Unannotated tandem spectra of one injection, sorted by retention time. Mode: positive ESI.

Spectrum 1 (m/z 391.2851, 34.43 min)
strong (>30%): 149.0236 225.0661
medium (5-30%): 71.0863 317.1173 318.1210 345.1120
weak (<5%): 136.0395 150.0268

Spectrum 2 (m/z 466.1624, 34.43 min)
strong (>30%): 210.0764 225.0661
medium (5-30%): 173.0964 174.0997 211.0799 318.1208 330.1204 346.1158
weak (<5%): 317.1172

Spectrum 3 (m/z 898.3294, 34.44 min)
strong (>30%): 173.0964 329.1172 345.1120 391.1180
medium (5-30%): 203.0341 287.0703 301.1227 317.1173 330.1207 335.1277 346.1157 355.0963 361.1434 363.1227 373.1074 392.1214 423.1448
weak (<5%): 217.0498 347.1279 387.1228

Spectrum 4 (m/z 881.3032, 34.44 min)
strong (>30%): 173.0963 317.1173 329.1171 345.1118 391.1180
medium (5-30%): 105.0340 148.0758 203.0341 217.0498 249.0661 287.0705 301.1226 318.1213 319.1339 330.1204 335.1276 346.1157 355.0963 363.1227 373.1070 380.1033
weak (<5%): 155.0857 166.0864 174.0996 191.1068 347.1275 361.1436 387.1227

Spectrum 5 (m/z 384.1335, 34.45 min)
strong (>30%): 249.0662 366.1236
medium (5-30%): 250.0697 261.0663 278.0928 323.1180 367.1272

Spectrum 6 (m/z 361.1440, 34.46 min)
strong (>30%): 329.1172
medium (5-30%): 287.0706 301.1228 330.1207
weak (<5%): 302.1302 311.1068

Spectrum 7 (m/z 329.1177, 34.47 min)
strong (>30%): 98.9848 287.0707 329.1172
medium (5-30%): 91.0549 149.0237 249.0661 259.0757 273.1276 283.1121 288.0738 301.1228 311.1068
weak (<5%): 107.0497 198.1283 231.0814 258.0679 268.0885 286.0626 286.0989 314.0939

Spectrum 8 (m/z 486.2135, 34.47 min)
strong (>30%): 105.0342 249.0665 285.1125 364.1303
medium (5-30%): 70.0660 86.0973 97.0656 116.0711 173.0965 175.1123 190.0500 191.1071 193.1221 250.0699 303.1133 329.1178 345.1123 346.1175 366.1245 380.1028 392.1033
weak (<5%): 99.0445 106.0373 125.0965 287.0726 318.0873 324.7852 365.1345

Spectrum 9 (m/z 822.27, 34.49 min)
strong (>30%): 105.0340 249.0662 382.1187
medium (5-30%): 134.0603 338.1288 364.1081 383.1223

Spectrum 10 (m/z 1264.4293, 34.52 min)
strong (>30%): 249.0660 366.1222 382.1185 384.1343
medium (5-30%): 105.0340 250.0695 261.0660 278.0926 323.1176 367.1268 383.1214

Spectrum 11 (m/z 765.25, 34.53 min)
strong (>30%): 249.0661 366.1234
medium (5-30%): 105.0340 250.0696 261.0662 278.0926 323.1178 367.1268 382.1189 383.1220 384.1348

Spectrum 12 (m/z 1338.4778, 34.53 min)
strong (>30%): 173.0963 329.1171 345.1115 391.1174 423.1446
medium (5-30%): 203.0340 287.0705 317.1172 330.1204 335.1273 346.1153 355.0959 361.1428 363.1221 373.1066 380.1026 387.1230 392.1211 424.1484
weak (<5%): 301.1225

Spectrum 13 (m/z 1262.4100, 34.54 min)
strong (>30%): 105.0340 249.0661 382.1173
medium (5-30%): 134.0603 364.1078 383.1223
weak (<5%): 338.1284

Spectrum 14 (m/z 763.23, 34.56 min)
strong (>30%): 105.0340 249.0661 382.1187
medium (5-30%): 134.0603 338.1284 364.1080 383.1222
weak (<5%): 250.0696

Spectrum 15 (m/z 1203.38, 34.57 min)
strong (>30%): 105.0341 249.0663 382.1176
medium (5-30%): 134.0604 364.1079 383.1227
weak (<5%): 338.1288

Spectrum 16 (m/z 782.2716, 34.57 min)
strong (>30%): 105.0340 249.0661 382.1186
medium (5-30%): 134.0602 173.0963 191.1069 364.1078 383.1219
weak (<5%): 338.1285

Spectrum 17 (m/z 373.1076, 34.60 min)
strong (>30%): 235.0868 355.0962 373.1072
medium (5-30%): 236.0902 259.0758 287.0706 301.1224 317.1171 327.1011 329.1173 337.0973 345.1124 356.0997

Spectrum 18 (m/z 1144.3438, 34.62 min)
strong (>30%): 105.0340 249.0660 382.1173
medium (5-30%): 134.0602 364.1076 383.1223
weak (<5%): 338.1282

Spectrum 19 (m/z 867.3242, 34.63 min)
strong (>30%): 382.1189
medium (5-30%): 105.0340 249.0662 380.1032 383.1218

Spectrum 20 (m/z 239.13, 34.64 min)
strong (>30%): 59.0500 105.0340 163.0755
weak (<5%): 164.0789

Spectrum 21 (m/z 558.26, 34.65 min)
strong (>30%): 105.0340 249.0661 382.1186
medium (5-30%): 134.0603 250.0697 338.1286 364.1080 383.1222

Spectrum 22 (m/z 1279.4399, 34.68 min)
strong (>30%): 382.1172
medium (5-30%): 105.0341 249.0662 329.1171 383.1224 391.1181
weak (<5%): 134.0603

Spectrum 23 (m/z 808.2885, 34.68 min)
strong (>30%): 382.1186
medium (5-30%): 105.0341 249.0662 383.1222
weak (<5%): 134.0603

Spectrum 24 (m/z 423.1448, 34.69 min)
strong (>30%): 173.0964 317.1174 329.1172
medium (5-30%): 105.0340 121.0288 174.0997 203.0342 249.0661 259.0757 287.0707 289.1227 301.1227 318.1209 330.1205 335.1277 345.1121 355.0958 373.1076 382.1188
weak (<5%): 131.0495 155.0857 175.0392 275.0705 287.1061 383.1222

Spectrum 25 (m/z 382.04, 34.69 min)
strong (>30%): 105.0341 134.0603 249.0662
medium (5-30%): 364.1079
weak (<5%): 250.0699 338.1286

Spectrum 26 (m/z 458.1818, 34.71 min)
strong (>30%): 173.0963 317.1172 329.1169 345.1118 391.1178
medium (5-30%): 121.0287 174.0997 191.1068 203.0341 217.0500 287.0703 301.1222 318.1208 319.1331 330.1208 335.1275 346.1152 347.1279 355.0958 363.1226 373.1069
weak (<5%): 259.0758

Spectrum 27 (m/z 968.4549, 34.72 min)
strong (>30%): 105.0340 249.0661 382.1187
medium (5-30%): 72.0816 134.0603 228.1385 246.1490 286.1804 313.1544 331.1649 364.1083 371.1960 383.1221 412.2243 483.2978
weak (<5%): 129.1026 148.0757 304.1915 327.2071 338.1273 345.2170 355.2012 430.2341

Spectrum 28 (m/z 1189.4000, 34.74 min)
strong (>30%): 382.1180
medium (5-30%): 105.0340 249.0661 383.1219

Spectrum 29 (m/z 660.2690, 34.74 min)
strong (>30%): 105.0340 249.0661 382.1188
medium (5-30%): 106.0373 134.0602 149.0235 250.0695 338.1289 364.1082 383.1221

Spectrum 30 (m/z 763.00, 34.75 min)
strong (>30%): 105.0340 249.0662 382.1187
medium (5-30%): 134.0603 338.1288 364.1081

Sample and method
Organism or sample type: Aspergillus terreus
Acquired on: Q Exactive
Study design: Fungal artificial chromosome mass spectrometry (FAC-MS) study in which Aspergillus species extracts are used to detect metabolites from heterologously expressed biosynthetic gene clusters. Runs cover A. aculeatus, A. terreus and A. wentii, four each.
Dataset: FAC-MS A terreus
Tags: FAC-MS
Accession: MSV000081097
